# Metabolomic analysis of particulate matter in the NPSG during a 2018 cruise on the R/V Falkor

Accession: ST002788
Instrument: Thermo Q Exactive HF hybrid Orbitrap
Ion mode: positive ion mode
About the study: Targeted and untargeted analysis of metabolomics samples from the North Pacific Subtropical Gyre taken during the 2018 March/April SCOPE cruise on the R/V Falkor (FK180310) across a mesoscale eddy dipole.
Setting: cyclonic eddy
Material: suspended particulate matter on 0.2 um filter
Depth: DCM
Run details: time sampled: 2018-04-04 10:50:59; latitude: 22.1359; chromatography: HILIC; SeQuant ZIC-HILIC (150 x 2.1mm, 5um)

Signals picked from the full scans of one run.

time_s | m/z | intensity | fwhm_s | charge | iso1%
1109 | 95.049 | 6.6e4 | 14 | - | -
1112 | 75.100 | 1.5e5 | 232 | - | -
1113 | 60.058 | 4.0e4 | 66 | - | -
1116 | 113.096 | 3.5e4 | 36 | - | -
1121 | 374.217 | 3.8e4 | 24 | - | -
1121 | 160.097 | 3.4e4 | 24 | - | -
1122 | 101.026 | 9.8e4 | 233 | - | -
1122 | 140.997 | 5.6e4 | 180 | - | -
1122 | 138.066 | 3.4e4 | 64 | - | -
1123 | 182.024 | 1.4e5 | 395 | - | -
1123 | 205.144 | 3.6e4 | 27 | - | -
1124 | 212.938 | 4.2e4 | 119 | - | -
1124 | 191.107 | 3.4e4 | 20 | - | -
1125 | 246.134 | 3.8e4 | 53 | - | -
1126 | 167.071 | 3.6e4 | 17 | - | -
1127 | 102.067 | 3.7e4 | 55 | - | -
1127 | 341.196 | 3.7e4 | 35 | - | -
1127 | 158.027 | 3.5e4 | 32 | - | -
1128 | 255.962 | 3.7e4 | 29 | - | -
1128 | 136.022 | 3.5e4 | 24 | - | -
1128 | 214.144 | 3.5e4 | 71 | - | -
1128 | 136.087 | 3.4e4 | 6 | - | -
1129 | 94.546 | 1.5e5 | 23 | - | -
1133 | 91.030 | 3.9e4 | 46 | - | -
1133 | 104.908 | 3.7e4 | 131 | - | -
1133 | 167.013 | 1.5e5 | 313 | - | -
1133 | 223.096 | 3.6e4 | 61 | - | -
1136 | 140.107 | 3.5e4 | 5 | - | -
1136 | 394.243 | 3.4e4 | 27 | - | -
1140 | 271.008 | 3.7e4 | 13 | - | -
1140 | 223.021 | 3.4e4 | 74 | - | -
1141 | 94.547 | 1.0e5 | 9 | - | -
1141 | 341.196 | 3.4e4 | 25 | - | -
1142 | 98.995 | 6.8e4 | 360 | - | -
1143 | 241.107 | 4.1e4 | 70 | - | -
1143 | 408.223 | 3.7e4 | 23 | - | -
1144 | 94.546 | 1.6e5 | 36 | - | -
1144 | 223.987 | 7.0e4 | 208 | - | -
1144 | 238.951 | 3.8e4 | 91 | - | -
1144 | 167.071 | 3.4e4 | 6 | - | -
